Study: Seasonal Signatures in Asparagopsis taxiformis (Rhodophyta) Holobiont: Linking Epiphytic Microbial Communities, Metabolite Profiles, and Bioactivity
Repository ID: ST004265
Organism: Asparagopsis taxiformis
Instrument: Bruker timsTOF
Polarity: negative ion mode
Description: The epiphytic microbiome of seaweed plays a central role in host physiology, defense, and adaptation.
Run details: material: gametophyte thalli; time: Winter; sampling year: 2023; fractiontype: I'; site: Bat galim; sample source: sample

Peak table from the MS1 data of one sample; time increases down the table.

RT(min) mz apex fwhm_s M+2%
12.04 652.790 1.9e3 26 -
12.06 160.950 2.4e3 47 -
12.06 145.971 1.8e3 18 -
12.08 734.736 1.7e3 30 -
12.08 758.754 1.7e3 19 -
12.10 746.747 2.3e3 19 -
12.10 946.664 1.5e3 19 -
12.10 596.786 1.4e3 39 -
12.12 368.885 2.3e3 50 -
12.12 840.700 2.3e3 31 -
12.12 428.855 1.9e3 39 -
12.14 673.768 2.9e3 23 -
12.14 738.758 2.5e3 23 -
12.14 540.821 2.4e3 37 -
12.14 166.958 2.2e3 57 -
12.14 646.787 1.8e3 24 -
12.14 176.896 1.7e3 47 -
12.14 682.772 1.6e3 20 -
12.14 779.732 1.6e3 20 -
12.14 743.743 1.5e3 19 -
12.16 771.745 2.7e3 22 -
12.16 562.801 2.5e3 42 -
12.16 693.765 2.3e3 26 -
12.16 626.791 2.0e3 26 -
12.16 573.810 1.9e3 18 -
12.16 526.830 1.9e3 18 -
12.16 679.772 1.8e3 20 -
12.16 376.890 1.8e3 13 -
12.16 799.730 1.5e3 7 -
12.16 453.850 1.3e3 6 -
12.16 785.736 1.2e3 8 -
12.18 662.771 2.2e3 35 -
12.18 726.749 2.1e3 28 -
12.18 534.818 1.6e3 39 -
12.18 613.301 1.6e3 11 -
12.18 303.910 1.5e3 14 -
12.18 648.770 1.4e3 21 -
12.18 832.713 1.4e3 11 -
12.20 114.934 2.9e3 36 -
12.20 628.772 2.9e3 31 -
12.20 246.943 2.4e3 48 -
12.20 567.803 2.0e3 26 -
12.20 401.372 1.8e3 23 -
12.20 609.791 1.6e3 32 -
12.20 690.761 1.6e3 26 -
12.20 654.787 1.5e3 12 -
12.20 715.757 1.5e3 16 -
12.22 482.872 2.0e3 33 -
12.22 178.963 1.7e3 37 -
12.22 791.741 1.6e3 15 -
12.22 732.755 1.6e3 20 -
12.22 768.738 1.4e3 18 -
12.22 322.890 1.3e3 22 -
12.23 373.886 2.4e3 28 -
12.23 253.094 1.7e3 40 -
12.23 668.771 1.7e3 25 -
12.23 523.823 1.6e3 23 -
12.23 348.389 1.6e3 18 -
12.23 314.902 1.5e3 19 -
12.23 613.801 1.4e3 21 -
12.25 735.756 1.5e3 12 -
12.25 637.778 1.5e3 23 -
12.25 361.883 1.2e3 12 -
12.27 195.906 2.3e3 75 -
12.27 381.874 2.2e3 57 -
12.27 402.870 1.6e3 36 -
12.27 368.386 1.6e3 10 -
12.27 295.908 1.4e3 23 -
12.29 641.779 2.0e3 27 -
12.29 629.789 1.8e3 29 -
12.29 694.762 1.5e3 21 -
12.29 555.810 1.5e3 25 -
12.29 116.960 1.5e3 29 -
12.30 576.806 2.0e3 31 -
12.30 348.889 1.6e3 33 -
12.30 385.872 1.2e3 10 -
12.32 556.801 2.1e3 36 -
12.32 328.889 1.9e3 18 -
12.34 270.943 2.6e3 48 -
12.34 425.849 2.0e3 51 -
12.34 397.861 1.9e3 44 -
12.34 184.968 1.5e3 24 -
12.34 376.867 1.5e3 20 -
12.34 118.927 1.4e3 10 -
12.34 503.824 1.3e3 14 -
12.35 470.841 2.1e3 43 -
12.35 474.849 1.8e3 40 -
12.35 351.892 1.8e3 26 -
12.35 608.792 1.1e3 6 -
12.37 204.971 2.4e3 73 -
12.37 142.996 2.4e3 86 -
12.37 564.793 2.0e3 51 -
12.39 396.862 1.8e3 29 -
12.39 478.831 1.8e3 34 -
12.39 244.876 1.7e3 29 -
12.39 372.866 1.5e3 19 -
12.39 584.794 1.4e3 17 -
12.39 449.845 1.4e3 19 -
12.41 331.895 1.6e3 33 -
12.41 291.897 1.4e3 31 -
12.44 450.840 2.0e3 29 -
12.44 606.781 1.2e3 11 -
12.46 364.876 2.5e3 63 -
12.47 272.884 2.3e3 66 -
12.47 670.759 1.8e3 43 -
12.47 393.858 1.4e3 15 -
12.49 330.880 1.8e3 52 -
12.49 446.840 1.5e3 10 -
12.51 311.894 1.6e3 23 -
12.51 476.837 1.5e3 25 -
12.51 304.902 1.3e3 13 -
12.53 344.879 2.0e3 49 -
12.53 638.772 1.6e3 13 -
12.58 370.874 2.4e3 79 -
12.58 500.816 1.9e3 47 -
12.59 436.844 2.4e3 56 -
12.61 264.909 2.6e3 56 -
12.61 255.233 1.3e3 12 -
12.61 528.806 1.2e3 13 -
12.68 224.917 2.2e3 78 -
12.80 304.902 1.1e3 8 -
12.82 255.234 1.6e3 30 -
12.94 172.959 1.5e3 19 -
12.94 176.936 1.5e3 9 -
13.09 346.847 1.4e3 29 -
13.20 201.026 1.4e3 26 -
13.21 376.908 1.2e3 4 -
13.40 330.880 1.4e3 8 -
13.50 420.188 1.6e3 4 -
13.50 381.869 1.3e3 8 -
13.52 376.907 2.3e3 45 -
13.52 204.971 2.1e3 49 -
13.52 361.868 1.6e3 25 -
13.52 447.835 1.4e3 6 -
13.56 344.878 2.4e3 36 -
13.56 416.900 1.4e3 22 -
13.56 414.850 1.4e3 15 -
13.56 425.845 1.4e3 9 -
13.56 528.805 1.2e3 8 -
13.57 291.897 2.5e3 33 -
13.57 417.858 2.4e3 20 -
13.57 450.820 1.5e3 16 -
13.57 154.948 1.3e3 8 -
13.57 540.814 1.2e3 8 -
13.57 458.829 1.2e3 18 -
13.59 456.835 2.2e3 40 -
13.59 156.943 2.1e3 67 -
13.59 606.781 1.4e3 10 -
13.59 264.926 1.3e3 13 -
13.61 500.816 2.6e3 46 -
13.61 397.861 1.9e3 20 -
13.61 311.893 1.9e3 37 -
13.61 262.908 1.7e3 49 -
13.61 410.825 1.5e3 12 -
13.61 470.839 1.3e3 5 -
13.62 347.887 2.0e3 26 -
13.64 306.898 2.1e3 39 -
13.64 367.883 1.8e3 24 -
13.64 546.826 1.4e3 24 -
13.66 408.855 1.2e3 7 -
13.68 299.045 3.0e3 13 -
13.68 310.936 1.8e3 54 -
13.68 184.969 1.4e3 22 -
13.70 407.017 2.3e3 7 -
13.70 472.989 1.7e3 5 -
13.70 343.063 1.3e3 6 -
13.70 246.931 1.3e3 28 -
13.72 512.982 1.9e3 7 -
13.72 321.082 1.5e3 5 -
13.74 355.151 2.3e3 5 -
13.76 461.116 2.3e3 5 -
13.78 718.315 1.2e3 9 -
13.80 166.958 2.2e3 44 -
13.82 522.806 1.6e3 15 -
13.85 246.943 1.7e3 33 -
13.85 450.825 1.5e3 7 -
13.87 612.797 1.7e3 28 -
13.89 118.952 2.0e3 54 -
13.89 410.826 1.3e3 6 -
13.92 178.903 1.4e3 13 -
13.94 297.154 1.8e3 4 -
13.96 392.856 1.7e3 19 -
13.98 206.155 2.3e3 5 -
13.98 244.875 1.9e3 34 -
14.01 171.140 2.4e3 4 -
14.01 138.911 1.4e3 36 -
14.15 339.201 2.7e3 6 -
14.17 274.182 1.8e3 4 -
14.29 367.165 1.3e3 14 -
14.30 443.142 1.7e3 33 -
14.30 804.501 1.6e3 46 -
14.34 835.558 2.1e3 31 -
14.34 114.934 1.8e3 67 -
14.35 519.391 2.3e3 25 -
14.39 533.352 2.6e3 36 -
14.39 641.574 2.1e3 30 -
14.39 741.645 1.8e3 31 -
14.39 743.616 1.8e3 36 -
14.39 489.269 1.6e3 23 -
14.39 617.484 1.5e3 19 -
14.39 798.557 1.5e3 17 -
14.39 343.268 1.4e3 19 -
14.41 409.266 2.6e3 34 -
14.41 467.232 2.3e3 37 -
14.42 840.478 1.9e3 27 -
14.42 465.225 1.9e3 16 -
14.42 312.291 1.9e3 46 -
14.42 808.533 1.7e3 37 -
14.42 327.180 1.6e3 31 -
14.44 225.186 2.7e3 4 -
14.44 719.600 2.6e3 36 -
14.44 511.361 2.6e3 29 -
14.44 366.166 2.5e3 31 -
14.44 702.601 2.2e3 39 -
14.44 677.550 2.2e3 27 -
14.44 468.290 1.9e3 27 -
14.46 375.294 2.1e3 31 -
14.46 419.152 2.0e3 20 -
14.46 449.295 1.6e3 17 -
14.49 325.312 2.2e3 14 -
14.49 213.186 1.9e3 6 -
14.49 701.595 1.7e3 27 -
14.49 726.626 1.5e3 20 -
14.49 299.045 1.2e3 14 -
14.51 453.272 2.3e3 28 -
14.51 172.843 1.4e3 45 -
14.51 446.242 1.3e3 11 -
14.53 475.387 1.2e3 15 -
14.53 679.550 1.2e3 10 -
14.54 134.895 1.6e3 39 -
14.58 156.955 1.8e3 44 -
14.59 678.553 1.4e3 8 -
14.61 648.521 1.5e3 23 -
14.61 690.284 1.3e3 15 -
14.63 510.365 2.5e3 29 -
14.65 172.958 2.3e3 43 -
14.65 760.546 1.5e3 11 -
14.67 261.060 1.8e3 31 -
14.67 119.947 1.5e3 32 -
14.67 116.963 1.4e3 19 -
14.69 469.240 1.8e3 43 -
14.72 651.496 1.3e3 19 -
